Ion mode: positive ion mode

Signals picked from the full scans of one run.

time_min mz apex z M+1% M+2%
0.09 241.889 7.1e0 - - -
0.14 145.936 2.1e1 - - -
0.14 143.960 1.8e1 - - -
0.15 158.003 9.6e0 - - -
0.22 117.942 1.3e1 - - -
0.23 145.936 2.3e1 - - -
0.25 143.962 2.0e1 - - -
0.25 135.946 1.1e1 - - -
0.28 102.016 7.5e0 - - -
0.30 112.959 9.1e0 - - -
0.30 186.960 2.7e1 - - -
0.31 107.957 1.0e1 - - -
0.31 303.888 7.1e0 - - -
0.35 128.952 3.2e1 - - -
0.36 143.961 2.1e1 - - -
0.36 139.962 9.3e0 - - -
0.37 143.967 1.9e1 - - -
0.41 258.891 1.1e1 - - -
0.41 118.941 7.1e0 - - -
0.44 186.958 2.1e1 - - -
0.44 112.962 8.1e0 - - -
0.46 142.964 1.2e1 - - -
0.48 117.940 1.7e1 - - -
0.48 258.883 1.1e1 - - -
0.53 113.967 4.1e1 - - -
0.56 135.944 8.1e0 - - -
0.57 107.955 9.1e0 - - -
0.57 117.936 1.7e1 - - -
0.59 130.968 3.4e1 - - -
0.59 112.961 9.1e0 - - -
0.60 186.960 2.6e1 - - -
0.61 297.093 9.1e0 - - -
0.62 142.969 1.3e1 - - -
0.63 143.958 1.4e1 - - -
0.64 163.944 6.1e0 - - -
0.67 113.964 3.3e1 - - -
0.68 146.168 3.4e1 - - -
0.70 243.024 4.5e1 - - -
0.70 451.914 4.5e1 - - -
0.70 502.876 1.5e1 - - -
0.71 584.896 5.2e1 - - -
0.71 869.836 4.9e1 - - -
0.71 452.901 4.5e1 - - -
0.71 130.024 4.4e1 - - -
0.71 645.871 4.3e1 - - -
0.71 757.839 4.3e1 - - -
0.71 215.918 4.2e1 - - -
0.71 727.856 3.7e1 - - -
0.71 841.843 3.4e1 - - -
0.71 713.810 3.1e1 - - -
0.71 153.036 2.9e1 - - -
0.71 558.859 2.9e1 - - -
0.71 267.936 2.8e1 - - -
0.71 812.853 2.6e1 - - -
0.71 680.830 2.5e1 - - -
0.71 367.883 2.5e1 - - -
0.71 156.016 2.2e1 - - -
0.71 113.015 2.2e1 - - -
0.71 226.906 2.0e1 - - -
0.71 769.823 1.6e1 - - -
0.71 999.825 9.1e0 - - -
0.72 497.917 4.8e1 - - -
0.72 583.897 4.4e1 - - -
0.72 265.937 4.3e1 - - -
0.72 785.822 3.3e1 - - -
0.72 110.311 3.2e1 - - -
0.72 872.820 2.8e1 - - -
0.72 133.003 2.0e1 - - -
0.72 913.832 1.0e1 - - -
0.73 151.957 1.9e1 - - -
0.74 799.827 1.0e1 - - -
0.78 628.702 5.0e1 - - -
0.79 928.495 5.2e1 - - -
0.84 544.747 4.7e1 - - -
0.85 298.998 4.3e1 - - -
0.85 304.158 3.3e1 - - -
0.86 176.896 2.8e1 - - -
0.86 176.107 2.7e1 - - -
0.88 177.068 2.6e1 - - -
0.91 1819.565 1.4e1 - - -
0.92 109.030 4.5e1 - - -
0.92 603.160 4.2e1 - - -
0.92 157.013 2.1e1 - - -
0.93 835.268 4.7e1 - - -
0.93 561.225 3.1e1 - - -
0.93 104.074 2.8e1 - - -
0.93 189.041 2.6e1 - - -
0.93 1228.374 2.0e1 - - -
0.94 1578.499 4.9e1 1 112 -
0.94 697.234 3.4e1 - - -
0.94 106.052 3.1e1 - - -
0.94 1162.887 2.9e1 - - -
0.95 475.175 4.2e1 - - -
0.95 1921.104 3.4e1 - - -
0.95 541.138 3.1e1 - - -
0.95 477.166 2.9e1 - - -
0.95 149.068 2.2e1 - - -
0.96 1139.262 5.3e1 - - -
0.96 739.172 5.1e1 - - -
0.96 837.130 3.4e1 - - -
